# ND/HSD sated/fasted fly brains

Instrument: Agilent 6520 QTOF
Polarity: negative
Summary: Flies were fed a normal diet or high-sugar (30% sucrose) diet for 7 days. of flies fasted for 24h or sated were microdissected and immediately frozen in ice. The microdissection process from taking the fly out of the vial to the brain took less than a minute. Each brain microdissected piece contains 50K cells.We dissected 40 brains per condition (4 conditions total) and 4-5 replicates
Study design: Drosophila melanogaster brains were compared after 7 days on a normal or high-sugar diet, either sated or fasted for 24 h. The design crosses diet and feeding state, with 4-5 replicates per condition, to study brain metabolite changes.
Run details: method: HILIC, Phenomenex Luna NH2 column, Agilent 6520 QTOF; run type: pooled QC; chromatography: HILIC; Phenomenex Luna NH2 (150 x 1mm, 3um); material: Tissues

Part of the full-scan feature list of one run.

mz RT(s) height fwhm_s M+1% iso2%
152.931 1584 8.5e2 41 - -
838.746 1584 7.5e2 56 - -
640.784 1584 7.4e2 5 - -
657.790 1585 1.2e3 31 - -
672.761 1585 8.9e2 6 - -
655.793 1586 1.0e3 84 - -
595.788 1586 1.0e3 6 - -
313.901 1586 8.6e2 43 - -
492.796 1586 7.1e2 17 - -
330.906 1587 1.9e3 28 - -
254.906 1587 1.8e3 19 - -
176.977 1588 9.3e2 32 - -
252.924 1589 1.6e3 40 - -
285.044 1589 8.5e2 15 - -
691.978 1589 8.3e2 44 - -
350.855 1589 7.7e2 25 - -
415.874 1590 1.8e3 227 - -
553.818 1590 1.3e3 205 - -
477.843 1590 1.3e3 8 - -
554.816 1590 1.3e3 48 - -
270.928 1590 9.7e2 10 - -
330.848 1590 9.6e2 22 - -
276.883 1590 8.3e2 8 - -
235.917 1590 7.1e2 17 - -
597.819 1590 6.9e2 53 - -
313.896 1591 1.1e3 16 - -
198.954 1591 9.2e2 108 - -
295.884 1591 7.4e2 7 - -
759.769 1591 6.8e2 67 - -
254.957 1592 1.1e3 21 - -
400.867 1592 7.4e2 9 - -
358.880 1593 1.6e3 161 - -
413.876 1593 1.3e3 8 - -
332.886 1593 9.2e2 7 - -
276.929 1593 8.2e2 47 - -
640.776 1593 8.1e2 10 42 -
431.835 1594 9.3e2 84 - -
516.806 1594 7.9e2 10 - -
380.905 1595 1.8e3 114 - -
276.879 1595 8.5e2 27 - -
630.794 1595 7.8e2 72 - -
366.888 1595 7.6e2 31 - -
672.752 1595 6.7e2 11 - -
490.801 1596 1.8e3 227 43 -
285.050 1596 8.5e2 12 - -
196.905 1598 1.6e3 26 - -
374.853 1598 1.4e3 51 - -
94.981 1598 7.7e2 44 - -
332.893 1598 7.3e2 14 - -
612.785 1600 1.6e3 225 - -
134.972 1600 1.1e3 58 - -
197.039 1601 1.0e3 58 - -
864.739 1601 6.7e2 39 - -
176.932 1602 1.6e3 87 - -
760.767 1602 1.1e3 112 - -
640.783 1602 8.2e2 53 - -
550.775 1602 6.8e2 7 - -
276.932 1604 9.5e2 25 - -
312.980 1604 8.0e2 14 - -
314.896 1605 1.1e3 6 - -
235.921 1605 8.1e2 26 - -
168.965 1605 6.7e2 10 - -
214.916 1606 2.2e3 8 - -
150.940 1606 9.6e2 25 - -
314.891 1607 1.2e3 19 - -
155.062 1607 1.2e3 62 - -
254.908 1608 1.7e3 16 - -
413.875 1608 1.6e3 16 - -
332.889 1608 9.9e2 15 - -
413.855 1609 1.6e3 8 - -
330.906 1609 1.5e3 31 - -
254.956 1609 9.7e2 13 - -
285.045 1609 9.7e2 5 - -
390.867 1609 8.5e2 27 - -
121.130 1609 7.2e2 191 - -
492.797 1609 7.1e2 20 - -
174.059 1610 7.3e2 15 - -
1002.923 1611 1.2e3 39 - -
516.806 1611 7.4e2 15 - -
501.839 1612 1.2e3 130 - -
657.792 1612 1.0e3 36 - -
399.863 1614 1.4e3 117 - -
596.813 1615 1.4e3 38 - -
176.932 1615 1.3e3 20 - -
374.857 1615 9.8e2 8 - -
343.999 1615 7.1e2 21 - -
233.040 1616 9.2e2 10 - -
287.915 1616 8.2e2 7 - -
260.919 1617 1.3e3 16 - -
212.914 1617 1.2e3 43 - -
415.873 1618 2.1e3 44 - -
554.818 1618 9.5e2 85 - -
663.788 1618 8.5e2 7 78 -
682.789 1619 1.2e3 74 - -
381.904 1619 7.2e2 49 - -
366.884 1619 6.7e2 13 - -
330.846 1620 8.0e2 28 - -
381.909 1620 7.1e2 11 - -
317.893 1620 6.8e2 29 - -
638.782 1621 2.0e3 250 - -
